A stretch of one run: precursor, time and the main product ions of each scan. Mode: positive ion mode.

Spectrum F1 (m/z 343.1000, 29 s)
- top (over 60%): 343.100
- mid (5 to 25%): 70.065, 84.081, 95.988, 110.071, 117.873, 228.763
- low (up to 5%): 57.923, 66.003, 75.041

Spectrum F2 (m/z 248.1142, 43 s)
- top (over 60%): 248.115
- mid (5 to 25%): 84.960, 192.911, 210.921, 230.103
- low (up to 5%): 79.091, 174.900, 215.081, 220.906, 224.928, 233.233, 238.918

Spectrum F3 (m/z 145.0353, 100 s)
- top (over 60%): 84.960, 122.019
- mid (5 to 25%): 72.081, 97.008, 102.970, 121.966
- low (up to 5%): 62.930, 85.964, 104.009, 126.956

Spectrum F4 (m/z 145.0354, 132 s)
- top (over 60%): 84.960, 122.019
- high (25 to 60%): 121.966
- mid (5 to 25%): 62.930, 72.081, 97.008, 102.971
- low (up to 5%): 78.997, 85.963, 104.009

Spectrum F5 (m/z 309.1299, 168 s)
- top (over 60%): 309.130
- mid (5 to 25%): 69.101, 84.081, 126.091, 136.076, 245.049

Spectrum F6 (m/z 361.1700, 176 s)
- top (over 60%): 361.166
- mid (5 to 25%): 148.073, 191.117, 222.756, 233.126, 234.110, 236.090
- low (up to 5%): 50.010, 71.000, 85.066, 127.997, 130.930, 239.888

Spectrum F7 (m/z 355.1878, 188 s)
- top (over 60%): 196.097
- mid (5 to 25%): 126.091, 198.076
- low (up to 5%): 83.086, 136.076, 180.066, 184.061, 212.093, 342.048

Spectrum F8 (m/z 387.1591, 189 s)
- top (over 60%): 180.102
- mid (5 to 25%): 166.087, 181.105, 305.186
- low (up to 5%): 83.086, 124.076, 138.091, 168.101, 199.203, 244.107, 245.165, 270.726, 270.984, 369.244

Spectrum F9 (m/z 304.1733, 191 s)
- top (over 60%): 180.102
- mid (5 to 25%): 124.076, 181.105, 244.082
- low (up to 5%): 111.044, 116.034, 125.079, 128.070, 138.091, 166.087, 191.107, 209.117, 226.071, 262.091

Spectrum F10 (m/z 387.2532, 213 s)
- top (over 60%): 369.243, 387.258
- high (25 to 60%): 351.232
- mid (5 to 25%): 85.065, 91.914, 95.086, 105.070, 107.086, 119.086, 121.101, 123.081, 133.101, 138.176, 143.086, 145.102, 157.102, 169.101, 195.117, 209.134, 223.109, 223.149, 227.144, 235.148, 277.944, 295.171, 306.680, 316.216, 333.222

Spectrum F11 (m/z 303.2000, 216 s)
- top (over 60%): 180.102
- high (25 to 60%): 303.196
- mid (5 to 25%): 124.076, 148.076, 161.096, 257.129, 257.190, 285.124, 285.187
- low (up to 5%): 81.070, 93.070, 107.086, 119.086, 121.102, 135.081, 138.092, 143.086, 149.080, 149.098, 159.118, 173.134, 181.106, 183.118, 185.133, 229.134, 239.180, 243.110, 257.103

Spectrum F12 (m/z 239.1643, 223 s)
- top (over 60%): 193.159, 221.154, 239.163
- high (25 to 60%): 97.065, 113.060
- mid (5 to 25%): 67.055, 69.070, 71.086, 79.055, 81.070, 93.070, 95.086, 99.081, 105.070, 109.101, 119.086, 123.081, 125.060, 127.112, 133.102, 137.096, 155.107, 161.133, 179.144, 183.116, 203.144
- low (up to 5%): 87.044, 121.102

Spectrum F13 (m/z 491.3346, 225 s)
- top (over 60%): 491.340
- mid (5 to 25%): 91.911, 109.102, 121.101, 140.932, 182.902, 182.922, 230.155, 363.717, 366.848, 455.284, 487.319

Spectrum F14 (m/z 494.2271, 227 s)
- top (over 60%): 202.084
- high (25 to 60%): 494.229
- mid (5 to 25%): 147.066, 313.152, 325.149, 369.144
- low (up to 5%): 56.936, 69.071, 143.168, 191.055, 195.952, 197.075, 244.296

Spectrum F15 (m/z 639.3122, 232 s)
- top (over 60%): 224.066, 345.156
- high (25 to 60%): 212.066, 389.146, 514.230
- mid (5 to 25%): 225.069, 346.158, 470.237, 639.315
- low (up to 5%): 210.051, 389.197, 390.147, 471.241, 515.233

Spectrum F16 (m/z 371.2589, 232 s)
- top (over 60%): 353.248, 371.261
- high (25 to 60%): 157.101
- mid (5 to 25%): 81.070, 93.070, 95.086, 105.070, 107.085, 119.086, 121.101, 133.101, 135.117, 143.086, 145.102, 147.117, 159.117, 169.087, 169.101, 171.117, 173.133, 183.116, 197.132, 199.148, 211.149, 225.163, 255.212, 335.237, 353.211

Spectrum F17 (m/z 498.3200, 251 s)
- top (over 60%): 75.027
- high (25 to 60%): 335.237, 426.282
- mid (5 to 25%): 92.053, 174.095, 209.133, 227.143, 317.226, 353.247, 409.275, 427.285, 444.293, 445.297, 457.256
- low (up to 5%): 81.070, 91.910, 107.085, 126.022, 133.101, 145.101, 155.084, 157.101, 159.117, 183.117, 211.148, 235.149, 391.264, 455.276

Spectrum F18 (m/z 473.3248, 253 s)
- top (over 60%): 473.331
- mid (5 to 25%): 69.070, 70.919, 95.085, 101.108, 107.086, 109.101, 119.086, 147.116, 149.096, 173.133, 283.694, 335.846, 455.312

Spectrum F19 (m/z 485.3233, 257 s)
- top (over 60%): 485.326
- mid (5 to 25%): 107.086, 109.101, 119.086, 133.103, 199.835, 236.740, 292.205, 343.295, 467.272

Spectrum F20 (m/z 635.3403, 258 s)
- top (over 60%): 331.163
- high (25 to 60%): 202.084
- mid (5 to 25%): 148.073, 204.063, 206.079, 327.167, 332.167
- low (up to 5%): 87.916, 91.909, 91.914, 94.125, 97.012, 123.116, 140.068, 277.193, 385.333

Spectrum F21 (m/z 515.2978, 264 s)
- top (over 60%): 497.289
- mid (5 to 25%): 129.910, 194.904, 367.228, 469.254

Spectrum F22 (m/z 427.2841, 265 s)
- top (over 60%): 173.096
- high (25 to 60%): 81.070, 95.086, 107.086, 109.101, 121.101, 145.101, 191.106, 275.164, 409.274
- mid (5 to 25%): 69.070, 88.076, 93.070, 96.044, 133.101, 147.117, 149.060, 157.101, 159.117, 171.117, 185.133, 187.111, 197.131, 211.149, 231.175, 239.144, 257.154, 367.263

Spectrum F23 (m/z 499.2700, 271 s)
- top (over 60%): 75.027, 90.977, 453.262
- high (25 to 60%): 431.277, 481.294
- mid (5 to 25%): 92.053, 133.101, 186.221

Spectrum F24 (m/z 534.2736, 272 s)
- top (over 60%): 447.242, 465.253, 511.258
- high (25 to 60%): 429.233
- mid (5 to 25%): 411.221, 429.284, 430.237, 448.250, 493.247, 512.257
- low (up to 5%): 58.998, 87.919, 90.110, 218.015

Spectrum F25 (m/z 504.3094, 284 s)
- top (over 60%): 504.311
- low (up to 5%): 81.070, 90.004, 91.913, 109.102, 121.101, 123.117, 246.827, 303.338

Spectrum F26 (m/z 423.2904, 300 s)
- top (over 60%): 423.296
- high (25 to 60%): 197.133, 405.280
- mid (5 to 25%): 67.055, 69.070, 91.913, 93.070, 95.086, 107.085, 109.101, 125.827, 147.117, 157.101, 159.117, 173.132, 209.132, 211.150, 263.180, 406.286
- low (up to 5%): 52.964

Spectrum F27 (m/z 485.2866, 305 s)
- top (over 60%): 467.275, 485.281
- mid (5 to 25%): 395.295, 396.299, 413.306, 468.281
- low (up to 5%): 90.977, 95.086, 105.070, 107.086, 121.101, 123.081, 145.102, 147.117, 159.117, 229.160, 243.175, 260.720, 414.307, 431.315, 432.321, 445.249, 447.342

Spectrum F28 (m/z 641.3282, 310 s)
- top (over 60%): 224.066, 337.150
- high (25 to 60%): 212.066
- mid (5 to 25%): 225.069, 315.168, 338.154, 349.150
- low (up to 5%): 641.329

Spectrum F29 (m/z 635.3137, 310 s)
- top (over 60%): 349.144
- high (25 to 60%): 367.153
- mid (5 to 25%): 180.102, 224.059, 242.070, 331.135, 343.141, 350.148, 456.220, 510.228
- low (up to 5%): 164.047, 254.071, 361.146, 368.159, 372.163, 385.144, 635.322

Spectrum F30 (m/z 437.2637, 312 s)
- top (over 60%): 437.263
- low (up to 5%): 95.086, 107.967, 119.085, 145.101, 149.096, 349.333, 357.348

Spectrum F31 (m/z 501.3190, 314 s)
- top (over 60%): 107.049
- high (25 to 60%): 195.030, 501.318
- mid (5 to 25%): 165.018, 177.018, 183.030, 259.061, 271.060, 301.069, 313.070, 395.113, 407.113
- low (up to 5%): 108.053, 109.102, 123.045, 139.038, 151.039, 191.034, 227.072, 243.065, 254.119, 255.066, 267.066, 289.070, 349.106, 350.232

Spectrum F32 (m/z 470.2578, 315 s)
- top (over 60%): 447.242
- high (25 to 60%): 429.231
- mid (5 to 25%): 448.245
- low (up to 5%): 80.948, 171.139, 430.236

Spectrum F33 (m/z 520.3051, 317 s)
- top (over 60%): 520.307
- mid (5 to 25%): 50.946, 76.003, 91.912, 107.025, 188.110, 206.788, 216.918, 226.914, 245.141

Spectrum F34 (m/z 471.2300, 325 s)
- top (over 60%): 435.249
- high (25 to 60%): 80.948
- mid (5 to 25%): 413.268, 429.233, 436.252, 447.244, 448.248, 465.254
- low (up to 5%): 109.102, 430.235, 453.298, 466.256

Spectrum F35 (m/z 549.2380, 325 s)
- top (over 60%): 413.266, 435.250
- mid (5 to 25%): 404.114, 414.273, 436.255
- low (up to 5%): 81.877, 229.167

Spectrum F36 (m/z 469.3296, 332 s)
- top (over 60%): 80.948, 136.920, 447.240
- high (25 to 60%): 171.119, 184.074, 450.687

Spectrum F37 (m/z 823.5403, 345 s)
- top (over 60%): 431.248, 449.258
- high (25 to 60%): 413.238
- mid (5 to 25%): 432.251, 467.269
- low (up to 5%): 57.981, 101.040, 107.879, 351.772, 434.065, 446.797, 450.260, 515.426, 747.864

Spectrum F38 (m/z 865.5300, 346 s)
- top (over 60%): 80.948
- high (25 to 60%): 473.243
- mid (5 to 25%): 82.946, 437.265
- low (up to 5%): 63.011, 116.913, 128.171, 219.012, 447.131, 450.071, 450.896, 474.238, 554.855, 566.455

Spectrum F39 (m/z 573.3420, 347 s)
- top (over 60%): 202.084
- high (25 to 60%): 315.168, 327.168
- mid (5 to 25%): 146.058, 148.073, 203.088, 281.163, 573.344
- low (up to 5%): 269.163, 316.171, 328.171, 437.260

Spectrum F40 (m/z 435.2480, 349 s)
- top (over 60%): 435.249
- mid (5 to 25%): 417.241
- low (up to 5%): 62.982, 75.940, 188.047, 233.796, 244.792

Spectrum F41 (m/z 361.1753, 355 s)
- top (over 60%): 361.176
- mid (5 to 25%): 321.183, 343.166
- low (up to 5%): 62.982, 147.059

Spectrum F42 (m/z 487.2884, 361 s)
- top (over 60%): 487.284
- mid (5 to 25%): 80.948, 106.081, 211.929, 312.092

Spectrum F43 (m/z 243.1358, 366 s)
- top (over 60%): 243.136
- mid (5 to 25%): 204.961, 239.807
- low (up to 5%): 91.929

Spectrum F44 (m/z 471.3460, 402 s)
- top (over 60%): 471.348
- high (25 to 60%): 155.011
- mid (5 to 25%): 98.984, 271.153, 365.035, 429.300, 430.300
- low (up to 5%): 55.022, 91.912, 157.015

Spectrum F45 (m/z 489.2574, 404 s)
- top (over 60%): 421.270
- mid (5 to 25%): 82.945, 90.977, 422.274, 489.254
- low (up to 5%): 58.002, 278.131, 334.806, 377.172, 471.449, 485.556

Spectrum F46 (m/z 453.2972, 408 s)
- top (over 60%): 453.296
- mid (5 to 25%): 70.430, 80.765, 98.371, 103.543, 134.187, 138.464, 284.463, 316.559, 353.244, 430.534
- low (up to 5%): 54.185, 61.181, 94.449

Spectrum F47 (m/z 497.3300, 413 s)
- top (over 60%): 497.336
- mid (5 to 25%): 98.984, 155.011
- low (up to 5%): 173.021

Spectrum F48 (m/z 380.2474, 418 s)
- top (over 60%): 339.221, 357.232
- high (25 to 60%): 321.211
- mid (5 to 25%): 54.902, 80.046, 109.141, 118.882, 147.884, 189.005, 267.176, 340.225

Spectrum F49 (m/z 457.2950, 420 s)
- top (over 60%): 457.292
- high (25 to 60%): 115.037
- mid (5 to 25%): 116.040
- low (up to 5%): 54.920, 358.695, 424.188

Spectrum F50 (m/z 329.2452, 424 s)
- top (over 60%): 329.245
- high (25 to 60%): 90.977, 187.112
- mid (5 to 25%): 91.910, 220.935

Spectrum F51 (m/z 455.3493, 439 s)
- top (over 60%): 455.351
- mid (5 to 25%): 355.261
- low (up to 5%): 231.821, 317.036, 451.731

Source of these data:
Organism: Rattus norvegicus
Mass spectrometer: Q Exactive
Study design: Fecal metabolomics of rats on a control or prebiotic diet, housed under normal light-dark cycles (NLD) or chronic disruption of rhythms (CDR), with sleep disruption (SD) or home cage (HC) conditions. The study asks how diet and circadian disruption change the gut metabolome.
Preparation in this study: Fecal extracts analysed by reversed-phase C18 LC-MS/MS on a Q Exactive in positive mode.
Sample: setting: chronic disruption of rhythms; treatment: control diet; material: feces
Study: ONR Primary - Rat - fecal
